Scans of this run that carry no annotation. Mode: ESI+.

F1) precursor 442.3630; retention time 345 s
81.0749 (54), 83.0912 (51), 85.0341 (999), 86.0378 (51), 95.0910 (76), 97.1065 (56), 109.1055 (76), 121.1067 (78), 123.1219 (53), 133.1057 (56), 135.1213 (59), 144.1067 (251), 147.1215 (71), 149.1011 (56), 149.1373 (45), 245.2310 (46), 249.1895 (94), 263.2406 (69)

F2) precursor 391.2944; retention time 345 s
95.0914 (185), 105.0757 (187), 107.0901 (231), 133.1058 (366), 135.1214 (208), 145.1057 (233), 147.1218 (333), 159.1212 (695), 161.1368 (312), 173.1367 (208), 199.1523 (237), 201.1684 (192), 309.2592 (204), 327.2724 (224), 337.2549 (280), 355.2664 (999), 356.2700 (214), 373.2762 (183)

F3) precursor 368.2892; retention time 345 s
81.0753 (102), 85.0341 (999), 86.0373 (80), 95.0897 (51), 109.1083 (60), 119.0910 (79), 121.1063 (67), 123.1200 (52), 133.1054 (84), 144.1060 (225), 145.1047 (81), 147.1209 (122), 157.0547 (74), 159.1197 (44), 163.1525 (85), 189.1650 (134), 199.1540 (59), 366.2738 (45)

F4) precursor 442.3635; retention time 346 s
81.0758 (45), 83.0910 (40), 85.0341 (999), 86.0369 (43), 95.0906 (64), 97.1067 (47), 109.1055 (65), 121.1055 (53), 144.1066 (203), 147.1218 (50), 149.1002 (57), 263.2400 (62)

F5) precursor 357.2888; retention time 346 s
85.0341 (999), 93.0754 (108), 95.0915 (146), 107.0907 (167), 109.1056 (187), 119.0902 (153), 121.1060 (209), 133.1060 (169), 135.1223 (381), 144.1059 (200), 147.1199 (230), 149.1377 (165), 161.1376 (329), 173.1376 (138), 175.1527 (167), 215.1825 (188), 297.2075 (127), 357.2835 (513)

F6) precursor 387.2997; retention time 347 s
105.0752 (339), 107.0900 (343), 119.0898 (302), 131.0897 (284), 133.1055 (592), 135.1226 (491), 145.1047 (428), 147.1223 (459), 149.1370 (298), 157.1068 (283), 159.1210 (874), 161.1371 (595), 177.1309 (280), 199.1530 (382), 213.1680 (611), 337.2562 (323), 355.2701 (274), 369.2818 (999)

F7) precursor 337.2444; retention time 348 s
81.0754 (278), 107.0913 (386), 133.1073 (300), 136.0566 (254), 145.1041 (306), 165.0208 (613), 173.1355 (238), 180.1057 (767), 228.0517 (541), 256.0551 (278), 282.0310 (414), 283.0602 (637), 335.2242 (999)

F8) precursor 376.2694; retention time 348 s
95.0908 (207), 107.0900 (231), 119.0908 (260), 121.1055 (262), 133.1055 (286), 135.1211 (362), 147.1217 (453), 149.1354 (247), 161.1362 (246), 201.1675 (250), 209.1320 (482), 218.1317 (230), 275.1803 (256), 292.2060 (999), 293.1909 (497), 302.1897 (957), 357.2811 (816), 358.2849 (307)

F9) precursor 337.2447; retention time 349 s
95.0902 (190), 105.0739 (104), 119.0888 (150), 133.1060 (162), 134.1103 (123), 136.0600 (106), 145.1076 (109), 149.1012 (104), 149.1369 (133), 159.1198 (122), 165.0240 (298), 180.1069 (128), 199.1534 (153), 201.1715 (102), 228.0521 (241), 283.0634 (410), 321.2613 (206), 335.2211 (999)

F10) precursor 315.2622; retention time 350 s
81.0760 (554), 91.0605 (220), 93.0748 (224), 95.0905 (999), 105.0748 (184), 107.0905 (334), 109.1062 (597), 119.0901 (167), 121.1060 (426), 123.1211 (299), 133.1052 (223), 135.1208 (422), 147.1209 (237), 149.1377 (175), 155.1109 (165), 161.1371 (274), 261.2250 (211), 279.2343 (165)

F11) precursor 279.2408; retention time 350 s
91.0587 (318), 93.0752 (372), 95.0907 (652), 105.0742 (501), 107.0906 (516), 109.1070 (389), 119.0905 (302), 133.1063 (271), 135.1205 (531), 144.0669 (269), 147.1208 (332), 170.0816 (424), 177.0893 (405), 184.0966 (286), 197.1045 (286), 225.1359 (999), 257.1121 (299), 271.1242 (372)

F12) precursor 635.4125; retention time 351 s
563.3768 (999), 564.3805 (291), 565.3863 (40)

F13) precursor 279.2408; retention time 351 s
93.0749 (203), 95.0898 (354), 105.0749 (253), 107.0904 (283), 109.1061 (255), 119.0904 (191), 130.0503 (245), 133.1063 (206), 135.1207 (244), 147.1205 (239), 161.1377 (243), 170.0813 (248), 171.0905 (232), 177.0905 (251), 184.0963 (187), 216.1312 (182), 225.1362 (999), 271.1235 (291)

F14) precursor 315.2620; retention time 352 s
81.0754 (663), 93.0757 (417), 95.0906 (999), 97.1055 (219), 105.0746 (221), 107.0899 (502), 109.1063 (741), 119.0919 (292), 121.1055 (320), 123.1206 (249), 133.1063 (384), 135.1216 (426), 147.1200 (403), 149.1369 (229), 159.1206 (249), 161.1349 (379), 173.1219 (222), 279.2338 (254)

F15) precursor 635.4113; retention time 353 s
563.3776 (999), 564.3809 (308), 565.3832 (55)

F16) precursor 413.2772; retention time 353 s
107.0897 (341), 109.1070 (340), 121.1057 (569), 133.1058 (279), 135.1214 (670), 145.1052 (366), 147.1218 (698), 149.1371 (507), 161.1363 (520), 175.1519 (308), 199.1530 (281), 201.1685 (311), 355.2664 (457), 356.2688 (358), 357.2815 (999), 392.7529 (492), 401.7537 (380), 411.2221 (434)

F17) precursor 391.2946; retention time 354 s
107.0907 (105), 121.1064 (104), 133.1059 (124), 145.1059 (610), 147.1211 (171), 149.1369 (244), 159.1215 (153), 161.1372 (131), 199.1525 (254), 201.1678 (171), 213.1677 (166), 215.1833 (192), 227.1838 (117), 309.2609 (999), 310.2642 (216), 337.2561 (226), 355.2660 (532), 356.2704 (117)

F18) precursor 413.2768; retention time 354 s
95.0908 (446), 107.0899 (478), 119.0909 (459), 121.1051 (421), 135.1201 (543), 145.1053 (546), 147.1215 (608), 157.1045 (362), 159.1232 (626), 161.1376 (402), 173.1378 (367), 187.1535 (694), 213.1674 (382), 335.1887 (435), 355.2615 (498), 357.2806 (999), 392.2488 (362), 411.2220 (449)

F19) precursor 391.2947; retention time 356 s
107.0911 (149), 119.0905 (127), 133.1063 (157), 145.1055 (659), 147.1212 (323), 149.1370 (282), 159.1214 (217), 161.1375 (188), 199.1519 (282), 201.1672 (227), 213.1683 (237), 215.1832 (284), 227.1826 (140), 309.2608 (999), 310.2638 (261), 337.2550 (240), 355.2655 (580), 356.2689 (151)

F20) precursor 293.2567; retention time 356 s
67.0600 (241), 79.0616 (176), 81.0753 (782), 93.0738 (272), 95.0907 (999), 105.0737 (119), 107.0906 (175), 109.1061 (504), 119.0889 (197), 121.1062 (275), 131.0914 (162), 133.1059 (121), 135.1209 (277), 147.1223 (173), 149.1373 (217), 159.1208 (256), 161.1383 (131), 173.1350 (120)

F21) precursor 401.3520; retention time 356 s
107.0902 (350), 109.1071 (247), 121.1065 (397), 127.1169 (332), 133.1066 (444), 135.1216 (511), 147.1214 (443), 149.1371 (354), 159.1213 (267), 161.1372 (716), 175.1534 (368), 187.1515 (258), 189.1685 (260), 201.1683 (439), 203.1828 (304), 215.1830 (333), 365.3230 (332), 383.3332 (999)

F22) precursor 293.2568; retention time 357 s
67.0603 (237), 79.0602 (145), 81.0760 (674), 91.0614 (91), 93.0758 (172), 95.0910 (999), 105.0741 (99), 107.0905 (133), 109.1062 (387), 121.1060 (152), 123.1212 (87), 131.0916 (84), 133.1067 (113), 135.1214 (151), 145.1056 (145), 149.1366 (133), 159.1213 (112), 173.1359 (112)

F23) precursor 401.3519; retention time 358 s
95.0913 (336), 107.0917 (361), 109.1056 (441), 121.1057 (403), 133.1055 (414), 135.1210 (627), 145.1063 (272), 147.1209 (589), 149.1364 (338), 159.1216 (252), 161.1377 (560), 175.1537 (319), 187.1522 (258), 201.1676 (443), 215.1827 (461), 243.2141 (247), 365.3219 (308), 383.3338 (999)

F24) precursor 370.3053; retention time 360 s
85.0340 (999), 93.0742 (94), 107.0904 (137), 133.1044 (139), 135.1207 (111), 144.1053 (157), 145.1050 (171), 147.1226 (257), 157.1033 (124), 159.1227 (160), 161.1373 (198), 185.1367 (140), 199.1520 (183), 213.1663 (179), 311.2249 (235), 337.2545 (101), 355.2659 (328), 356.2691 (95)

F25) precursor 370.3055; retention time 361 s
85.0343 (999), 107.0908 (109), 121.1053 (116), 133.1063 (106), 135.1216 (157), 144.1068 (139), 145.1047 (124), 147.1217 (144), 157.1047 (89), 159.1211 (131), 161.1371 (131), 173.1368 (92), 213.1681 (165), 227.1853 (92), 268.2668 (123), 337.2522 (92), 355.2666 (378), 368.2523 (108)

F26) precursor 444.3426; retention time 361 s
85.0341 (999), 95.0911 (136), 109.1056 (170), 121.1055 (143), 123.1211 (176), 135.1215 (187), 144.1062 (301), 149.0996 (170), 151.0794 (345), 153.1315 (141), 191.1110 (308), 223.2105 (232), 251.2033 (190), 269.2146 (147), 287.2248 (853), 288.2263 (150), 325.2418 (454), 353.2333 (251)

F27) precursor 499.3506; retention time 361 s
93.0741 (61), 107.0883 (69), 317.1888 (77), 335.1950 (131), 336.1970 (191), 350.2127 (88), 353.1991 (156), 354.2114 (106), 367.2192 (525), 368.2200 (351), 371.2151 (64), 377.2003 (287), 385.2317 (146), 386.2295 (76), 395.2151 (79), 431.2672 (72), 479.3041 (83), 497.3251 (999)

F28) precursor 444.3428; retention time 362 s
85.0335 (999), 95.0914 (180), 109.1055 (118), 121.1059 (150), 135.1213 (168), 144.1063 (284), 145.1058 (109), 149.1003 (198), 149.1360 (159), 151.0795 (403), 191.1114 (322), 205.1970 (175), 223.2100 (221), 287.2244 (711), 288.2299 (143), 325.2379 (302), 353.2322 (150), 442.3563 (127)

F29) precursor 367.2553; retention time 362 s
85.0339 (470), 95.0912 (73), 109.1069 (53), 121.1052 (92), 133.1065 (45), 135.1223 (85), 144.1066 (111), 145.1059 (46), 191.1822 (50), 215.9991 (54), 264.0207 (91), 282.0313 (153), 311.2257 (152), 350.3102 (49), 355.2659 (69), 365.2354 (124), 365.2708 (58), 367.2501 (999)

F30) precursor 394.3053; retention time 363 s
81.0764 (124), 85.0337 (999), 93.0752 (125), 105.0755 (86), 107.0900 (134), 119.0908 (94), 121.1053 (152), 131.0908 (79), 135.1212 (129), 144.1062 (279), 145.1056 (167), 147.1220 (97), 149.1344 (91), 157.0562 (114), 183.0702 (115), 189.1688 (82), 333.2086 (87), 392.2809 (92)

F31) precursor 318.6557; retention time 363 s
119.0916 (73), 131.0914 (68), 145.1072 (93), 159.1216 (117), 199.1520 (115), 202.0204 (97), 210.0483 (117), 220.0311 (168), 228.0592 (127), 238.0427 (214), 246.0104 (205), 247.1734 (75), 254.0371 (140), 256.0536 (306), 264.0204 (404), 282.0327 (999), 283.0348 (133), 300.0405 (120)

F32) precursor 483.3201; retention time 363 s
81.0749 (252), 95.0901 (263), 149.1004 (986), 157.1073 (235), 184.0802 (237), 189.1283 (358), 209.1176 (432), 253.1978 (267), 282.0324 (245), 333.2421 (600), 355.2620 (337), 409.3485 (304), 442.2023 (248), 460.2125 (463), 461.2030 (271), 478.2126 (856), 479.2198 (350), 481.2915 (999)

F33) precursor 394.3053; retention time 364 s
79.0588 (80), 81.0768 (87), 85.0338 (999), 93.0749 (167), 95.0910 (125), 107.0909 (128), 119.0904 (78), 121.1064 (120), 131.0904 (95), 133.1060 (92), 135.1221 (97), 144.1057 (200), 145.1066 (85), 147.1205 (104), 159.1216 (72), 183.0687 (99), 191.1844 (85), 392.2818 (114)

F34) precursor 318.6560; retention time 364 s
91.0593 (104), 93.0755 (93), 95.0896 (98), 105.0739 (86), 131.0909 (94), 133.1074 (86), 161.1359 (91), 210.0486 (107), 220.0275 (131), 228.0562 (165), 238.0405 (234), 246.0113 (152), 254.0364 (103), 256.0502 (298), 264.0203 (161), 282.0323 (999), 283.0333 (121), 300.0431 (211)

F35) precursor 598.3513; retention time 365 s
146.0651 (114), 162.0599 (999), 163.0635 (112), 190.0536 (541), 191.0565 (109), 192.0682 (52), 208.0646 (982), 209.0680 (87), 297.1246 (53), 311.1440 (50), 337.2597 (50), 355.2656 (662), 356.2686 (160), 462.2657 (79)

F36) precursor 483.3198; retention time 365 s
85.0342 (548), 121.1060 (288), 123.1213 (278), 149.1009 (744), 161.1366 (349), 184.0774 (999), 188.0738 (286), 189.1314 (698), 201.1669 (309), 279.2356 (426), 333.2414 (451), 460.2083 (584), 461.2161 (306), 465.2939 (454), 466.3021 (319), 478.2165 (650), 480.3407 (286), 481.2950 (713)

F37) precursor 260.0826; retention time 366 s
175.0499 (61), 200.0738 (58), 203.0431 (233), 212.0752 (47), 216.0508 (180), 228.0515 (68), 230.0302 (111), 245.0537 (999), 246.0574 (113), 247.0499 (46)

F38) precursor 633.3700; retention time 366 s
81.0772 (216), 85.0339 (948), 93.0767 (253), 119.0909 (220), 122.0308 (281), 130.0901 (999), 131.0914 (463), 144.1070 (678), 145.1073 (250), 164.0419 (315), 173.1366 (223), 243.1492 (292), 274.1161 (344), 411.2515 (457), 472.3492 (281), 504.3141 (257), 563.3764 (624), 564.3824 (312)

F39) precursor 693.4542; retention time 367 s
131.0756 (90), 305.2115 (82), 351.2513 (51), 365.2316 (54), 367.2501 (99), 621.4193 (999), 622.4233 (354), 623.4274 (68)

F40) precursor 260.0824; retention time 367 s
175.0500 (67), 200.0741 (77), 203.0434 (232), 216.0518 (162), 230.0315 (95), 245.0540 (999), 246.0569 (102), 247.0534 (42)

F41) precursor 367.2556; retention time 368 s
85.0340 (999), 135.1219 (304), 144.1068 (270), 149.1373 (224), 306.2848 (186), 311.2248 (205), 349.2379 (436), 350.3091 (494), 351.3160 (168), 365.2318 (444), 365.2672 (498)

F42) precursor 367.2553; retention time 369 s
85.0335 (999), 95.0918 (276), 121.1044 (201), 123.0496 (207), 144.1087 (310), 145.1074 (358), 187.1476 (241), 350.3100 (607), 365.2314 (795), 365.2656 (442)

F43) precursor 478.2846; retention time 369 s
91.0599 (57), 124.1172 (269), 149.1001 (57), 151.0801 (67), 158.1012 (580), 159.1034 (50), 172.1205 (143), 189.1293 (61), 206.1045 (160), 271.1834 (999), 272.1872 (240), 299.1777 (71), 319.1865 (110), 413.2396 (75), 431.2474 (99), 449.2589 (273), 450.2591 (64), 467.2697 (106)

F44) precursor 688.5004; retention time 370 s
103.0801 (179), 117.0972 (81), 131.0749 (999), 132.0781 (74), 175.1378 (45), 189.1172 (139), 247.1600 (64), 357.2802 (50), 621.4188 (353)

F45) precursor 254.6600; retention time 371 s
79.0600 (337), 91.0600 (540), 93.0760 (452), 95.0902 (393), 105.0743 (580), 107.0906 (336), 109.1060 (432), 119.0905 (585), 133.1063 (456), 143.0583 (386), 144.0654 (353), 163.0750 (347), 170.0823 (713), 171.0891 (350), 177.0913 (378), 184.0982 (506), 217.0804 (602), 225.1369 (999)

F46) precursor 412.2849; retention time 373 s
95.0914 (94), 107.0918 (74), 109.1058 (80), 121.1062 (80), 133.1063 (112), 135.1213 (123), 147.1209 (140), 149.1380 (115), 161.1369 (152), 175.1520 (75), 201.1674 (73), 215.1824 (129), 247.1727 (122), 261.1886 (92), 275.2039 (80), 357.2814 (999), 358.2847 (255), 395.2261 (86)

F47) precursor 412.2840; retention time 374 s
95.0902 (122), 109.1065 (95), 121.1057 (100), 133.1063 (114), 135.1211 (144), 147.1206 (146), 149.1365 (142), 161.1374 (113), 163.1537 (122), 175.1526 (107), 215.1839 (146), 243.2142 (107), 247.1737 (103), 261.1873 (107), 275.2041 (101), 357.2817 (999), 358.2866 (248), 395.2286 (99)

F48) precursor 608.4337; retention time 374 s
357.2814 (999), 358.2844 (290), 359.2887 (47), 413.2381 (45), 431.2488 (135), 432.2486 (42), 447.2433 (129), 449.2593 (400), 450.2634 (96), 467.2698 (185), 468.2716 (51)

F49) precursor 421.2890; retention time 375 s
95.0901 (59), 119.0923 (134), 121.1051 (93), 131.0898 (54), 133.1054 (68), 135.1209 (67), 147.1201 (125), 149.1005 (999), 149.1396 (73), 150.1051 (107), 159.1203 (56), 161.1380 (61), 185.1360 (68), 189.1310 (101), 203.1481 (66), 203.1823 (58), 357.2834 (134), 383.3301 (57)

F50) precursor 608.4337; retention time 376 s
165.0955 (55), 215.1810 (43), 275.2028 (43), 357.2816 (999), 358.2852 (308), 413.2375 (40), 431.2496 (169), 432.2524 (50), 447.2422 (95), 449.2585 (435), 450.2628 (92), 467.2684 (221), 468.2718 (62)

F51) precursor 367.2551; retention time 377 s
95.0906 (814), 145.1030 (397), 266.1710 (453), 349.2343 (489), 365.2333 (932), 365.2663 (999)

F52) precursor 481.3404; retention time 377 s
135.1225 (80), 149.1007 (118), 184.0774 (442), 185.0828 (41), 191.1080 (105), 306.2828 (999), 307.2854 (365), 308.2833 (46), 313.2163 (126), 341.2130 (155), 397.2731 (527), 398.2755 (133), 432.2491 (44), 437.2648 (174), 449.2591 (49), 450.2634 (99), 463.3218 (86), 479.2833 (63)

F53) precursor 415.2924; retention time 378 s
107.0907 (247), 109.1060 (244), 119.0911 (285), 133.1061 (209), 135.1212 (252), 145.1056 (331), 147.1209 (420), 159.1222 (206), 161.1363 (278), 173.1359 (221), 199.1532 (203), 201.1673 (227), 221.1579 (228), 227.1826 (173), 357.2816 (719), 397.3126 (999), 398.3159 (357), 413.2651 (332)

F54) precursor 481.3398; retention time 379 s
121.1056 (111), 147.1219 (76), 149.1017 (173), 150.1029 (84), 184.0769 (978), 191.1085 (128), 215.1849 (84), 306.2820 (999), 307.2852 (480), 313.2176 (194), 341.2155 (77), 397.2751 (839), 398.2773 (311), 432.2570 (78), 437.2655 (295), 450.2602 (102), 463.3148 (104), 479.2820 (225)

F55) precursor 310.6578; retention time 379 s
119.0902 (74), 123.0492 (268), 145.1055 (99), 159.1215 (86), 186.0267 (109), 202.0210 (148), 204.0365 (154), 213.1678 (87), 220.0319 (246), 222.0471 (210), 230.0146 (121), 238.0419 (425), 239.1833 (76), 240.0589 (246), 248.0266 (406), 266.0369 (999), 267.0405 (111), 284.0466 (118)

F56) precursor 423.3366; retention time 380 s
109.1060 (56), 121.1065 (61), 137.0643 (96), 147.1205 (43), 149.1006 (999), 149.1383 (95), 150.1050 (107), 163.0778 (42), 175.1128 (48), 189.1315 (119), 201.1334 (45), 201.1674 (45), 203.1469 (79), 245.1583 (47), 389.3058 (60)

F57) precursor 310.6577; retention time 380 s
107.0906 (78), 119.0903 (76), 123.0486 (200), 145.1065 (131), 147.1203 (74), 159.1215 (87), 186.0260 (100), 202.0224 (114), 204.0374 (135), 220.0327 (208), 222.0472 (186), 230.0156 (124), 238.0413 (354), 240.0578 (238), 248.0269 (455), 266.0372 (999), 267.0377 (109), 284.0467 (134)

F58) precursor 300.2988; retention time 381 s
81.0758 (61), 83.0894 (64), 91.0608 (64), 93.0743 (76), 95.0909 (70), 97.1052 (54), 107.0899 (90), 109.1046 (57), 121.1046 (63), 135.1221 (55), 145.1039 (54), 147.1208 (61), 252.2737 (496), 253.2744 (91), 264.2721 (343), 265.2758 (85), 282.2831 (999), 283.2877 (141)

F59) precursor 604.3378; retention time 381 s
146.0643 (47), 192.0691 (87), 214.0511 (999), 215.0552 (127), 355.2659 (98), 413.2682 (422), 414.2717 (122), 431.2791 (55)

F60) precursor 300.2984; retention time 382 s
67.0619 (76), 81.0764 (76), 83.0928 (50), 93.0753 (82), 95.0903 (115), 97.1068 (43), 109.1054 (47), 119.0882 (50), 121.1059 (46), 123.1227 (57), 135.1212 (52), 252.2727 (450), 253.2760 (70), 257.1701 (43), 264.2715 (456), 265.2786 (50), 282.2827 (999), 283.2863 (120)

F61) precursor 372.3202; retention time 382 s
85.0339 (999), 95.0900 (103), 107.0913 (94), 119.0904 (82), 135.1198 (118), 144.1064 (208), 147.1210 (104), 149.1026 (129), 161.1376 (115), 175.1526 (115), 189.1313 (113), 201.1671 (78), 213.1671 (78), 215.1817 (90), 261.1886 (87), 313.2389 (217), 355.2633 (115), 357.2787 (210)

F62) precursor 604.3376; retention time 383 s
146.0642 (43), 192.0691 (43), 214.0512 (999), 215.0535 (143), 355.2676 (63), 413.2682 (483), 414.2684 (94), 431.2794 (57)

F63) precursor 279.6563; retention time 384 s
79.0600 (88), 81.0744 (102), 86.1031 (195), 93.0752 (164), 104.1117 (241), 107.0947 (111), 110.9849 (123), 125.0055 (491), 131.0060 (146), 154.9469 (170), 166.0655 (97), 172.9562 (108), 180.9616 (187), 184.0774 (999), 198.9713 (185), 210.9229 (86), 216.9837 (143), 240.1009 (152)

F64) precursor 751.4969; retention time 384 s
131.0745 (121), 679.4606 (999), 680.4637 (363), 681.4651 (134)

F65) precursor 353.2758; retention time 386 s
119.0902 (125), 133.1071 (150), 135.1215 (109), 147.1201 (118), 151.0449 (106), 179.0383 (999), 180.0408 (95), 274.0908 (91), 351.1747 (94), 351.2516 (222)

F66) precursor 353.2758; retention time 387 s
95.0900 (65), 107.0895 (56), 135.1209 (41), 149.1355 (42), 151.0446 (47), 179.0381 (999), 195.0702 (53), 197.0477 (80), 351.2550 (104)

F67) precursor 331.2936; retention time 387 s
81.0759 (574), 83.0916 (470), 93.0743 (250), 95.0909 (999), 97.1059 (443), 107.0907 (460), 109.1058 (965), 121.1059 (632), 123.1221 (422), 133.1061 (535), 135.1210 (583), 147.1211 (498), 149.1375 (562), 161.1359 (340), 163.1526 (300), 175.1517 (323), 245.2294 (349), 263.2396 (546)

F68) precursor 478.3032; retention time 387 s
86.1023 (94), 104.1121 (349), 109.1062 (109), 119.0892 (71), 123.1216 (94), 125.0049 (146), 149.0995 (80), 161.1374 (102), 184.0773 (559), 240.1029 (115), 263.2373 (81), 266.0387 (87), 306.2813 (312), 337.2763 (999), 338.2833 (202), 411.3238 (117), 475.2948 (125), 475.7917 (95)

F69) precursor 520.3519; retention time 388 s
86.1021 (49), 104.1121 (220), 125.0045 (63), 184.0775 (999), 185.0806 (62)

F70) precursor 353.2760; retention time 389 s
151.0469 (52), 179.0378 (999), 197.0471 (77), 351.2533 (80)

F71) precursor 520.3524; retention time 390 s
86.1020 (52), 104.1121 (245), 125.0047 (68), 184.0775 (999), 185.0807 (61)

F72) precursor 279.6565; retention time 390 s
86.1023 (199), 104.1121 (538), 112.9953 (188), 125.0044 (332), 131.0070 (215), 136.9363 (226), 139.0362 (112), 149.0218 (199), 154.9465 (255), 162.9517 (195), 172.9568 (260), 180.9612 (269), 184.0772 (999), 190.9661 (175), 198.9722 (320), 210.9699 (132), 216.9818 (287), 228.9829 (195)

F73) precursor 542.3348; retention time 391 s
86.1029 (66), 104.1122 (428), 146.9866 (182), 166.0903 (62), 184.0771 (280), 337.2771 (133), 483.2501 (999), 484.2547 (225), 502.3332 (42)

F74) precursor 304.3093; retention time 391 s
81.0762 (51), 91.0588 (958), 92.0626 (54), 107.0917 (103), 121.1076 (48), 135.1213 (70), 145.1075 (73), 161.1345 (60), 180.1050 (48), 184.0777 (45), 212.2417 (999), 213.2455 (129), 254.2880 (265), 266.2907 (82), 284.2986 (317), 285.2976 (84), 286.3048 (46)

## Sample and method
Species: Mus musculus
Mass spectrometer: impact
Study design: Fecal metabolomics of mice infected with Trypanosoma cruzi (Chagas disease model) compared with uninfected mice. Feces were collected repeatedly from before infection up to 90 days post-infection.
Sample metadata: health: Chagas disease (infected); time: day 49 post-infection; method: LC-MS C18 positive ESI, maXis Impact; infection phase: post; treatment: Trypanosoma cruzi infection (CL+Luc); latitude and longitude as deposited: 32.84 N, 117.26 W; extract: 50% methanol; material: feces
